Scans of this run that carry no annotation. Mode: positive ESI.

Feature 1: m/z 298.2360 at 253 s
172.081 100
159.071 70
158.072 28
145.056 26
109.951 22
198.101 19
186.090 16
296.212 15
200.105 13
175.066 12

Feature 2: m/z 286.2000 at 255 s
159.071 100
198.094 86
175.065 70
186.067 60
184.078 54
183.070 39
172.077 33
158.062 30
162.058 30
284.205 27

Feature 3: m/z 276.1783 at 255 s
274.189 100
175.066 46
159.071 24
188.074 18
160.074 16
273.208 14
186.094 11
202.090 9
189.077 7
147.070 7

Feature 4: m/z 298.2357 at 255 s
172.078 100
159.072 94
296.203 41
184.079 28
173.084 27
183.063 20
160.076 18
199.105 17
224.107 16
225.115 14

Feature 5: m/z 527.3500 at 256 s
270.189 100
272.210 17
381.264 17
357.186 9
387.169 9
211.137 7
260.173 6
271.186 5
146.094 5
273.205 4

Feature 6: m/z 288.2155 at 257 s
286.184 100
159.071 80
175.065 51
198.094 43
184.079 34
160.074 30
188.074 24
172.079 24
162.058 21
183.072 18

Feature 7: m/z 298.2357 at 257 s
172.076 100
159.071 87
173.085 38
212.115 24
296.214 22
160.076 19
198.093 18
265.008 17
201.107 14
169.093 12

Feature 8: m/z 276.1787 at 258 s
274.190 100
273.209 44
175.068 44
146.064 14
188.073 13
159.070 13
173.085 12
161.075 9
202.092 8
160.073 8

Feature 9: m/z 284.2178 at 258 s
198.094 100
184.079 95
159.072 73
146.062 37
172.077 32
175.067 30
186.061 29
183.073 23
174.060 18
185.083 18

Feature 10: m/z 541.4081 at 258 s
270.188 100
272.206 77
271.191 13
273.208 5

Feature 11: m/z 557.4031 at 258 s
272.204 100
270.187 92
286.185 50
288.199 28
271.193 15
273.205 11
285.209 8
171.088 7
198.093 6
415.178 6

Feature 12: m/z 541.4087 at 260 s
270.190 100
272.203 74
271.195 12
273.211 5
286.190 4
214.270 3
187.035 3
159.076 3
250.064 3

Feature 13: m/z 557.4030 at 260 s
270.190 100
272.205 89
288.201 89
286.186 51
271.193 28
273.210 18
284.206 11
289.210 11
287.194 7
274.145 7

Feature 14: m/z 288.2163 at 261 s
159.072 100
286.185 64
172.079 37
175.066 34
186.089 32
198.096 30
184.080 29
162.060 27
158.065 24
188.073 18

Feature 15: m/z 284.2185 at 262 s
198.096 100
184.079 85
159.071 58
183.070 52
186.063 45
175.066 41
172.079 38
212.112 28
158.067 27
188.074 27

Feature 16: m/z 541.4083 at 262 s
270.190 100
272.204 68
273.206 20
271.192 12
286.190 6
162.064 4
258.152 3
274.179 3
395.480 3

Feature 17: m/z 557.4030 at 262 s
270.190 100
286.184 91
272.206 66
288.201 47
271.201 13
287.187 10
273.208 8
289.204 7
185.087 6
290.194 5

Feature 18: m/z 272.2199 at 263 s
270.189 100
159.073 89
184.079 60
172.080 49
185.085 42
186.091 14
160.075 14
175.066 12
173.084 9
168.084 9

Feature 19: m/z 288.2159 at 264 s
159.072 100
286.185 97
175.067 51
198.095 42
186.088 36
184.078 34
162.058 33
188.076 27
172.078 27
183.070 23

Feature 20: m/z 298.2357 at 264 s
172.079 100
159.070 90
296.205 38
160.074 30
186.098 22
173.080 15
198.096 12
161.075 11
210.089 10
185.083 9

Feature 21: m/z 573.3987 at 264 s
286.184 100
288.199 67
287.189 18
289.208 13
298.219 8
519.438 4
159.072 3
293.165 3
174.052 3
272.206 3

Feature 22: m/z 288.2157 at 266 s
286.185 100
159.071 68
198.096 51
184.080 49
175.066 41
162.058 28
186.087 27
158.063 25
172.080 22
188.073 20

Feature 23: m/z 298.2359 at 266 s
172.080 100
159.072 99
296.203 21
198.094 15
184.077 15
173.082 12
186.092 12
160.073 11
196.077 9
185.082 8

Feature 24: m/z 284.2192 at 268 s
159.072 100
186.061 74
198.096 73
175.065 56
184.079 43
172.079 41
160.078 26
146.066 22
240.135 20
158.060 19

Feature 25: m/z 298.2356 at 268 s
159.071 100
172.080 92
173.086 24
296.203 22
158.062 11
160.073 11
212.112 10
186.090 8
184.077 8
145.061 7

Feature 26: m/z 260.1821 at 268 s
175.067 100
258.146 41
188.077 29
146.063 26
147.066 19
186.060 15
198.082 11
200.069 10
156.091 9
134.049 9

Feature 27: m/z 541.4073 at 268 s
272.205 100
270.190 70
271.191 10
273.208 8

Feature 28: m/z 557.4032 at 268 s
272.205 100
270.188 43
288.200 28
284.206 15
286.187 10
287.187 7
273.210 7
289.201 4
185.104 3

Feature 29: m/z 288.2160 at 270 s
175.067 100
159.071 88
286.187 36
188.074 35
162.057 24
172.079 24
176.070 19
146.062 16
147.072 15
160.075 14

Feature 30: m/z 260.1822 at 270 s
175.066 100
147.070 30
176.066 23
258.153 21
160.074 15
186.059 14
188.074 13
146.061 10
165.096 10
105.041 9

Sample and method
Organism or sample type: Pseudomonas aeruginosa
Instrument: microTOF LC
Preparation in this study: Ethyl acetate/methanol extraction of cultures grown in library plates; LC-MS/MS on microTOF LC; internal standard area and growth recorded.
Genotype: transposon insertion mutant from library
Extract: ethyl acetate/methanol
Strain: PA14
Title: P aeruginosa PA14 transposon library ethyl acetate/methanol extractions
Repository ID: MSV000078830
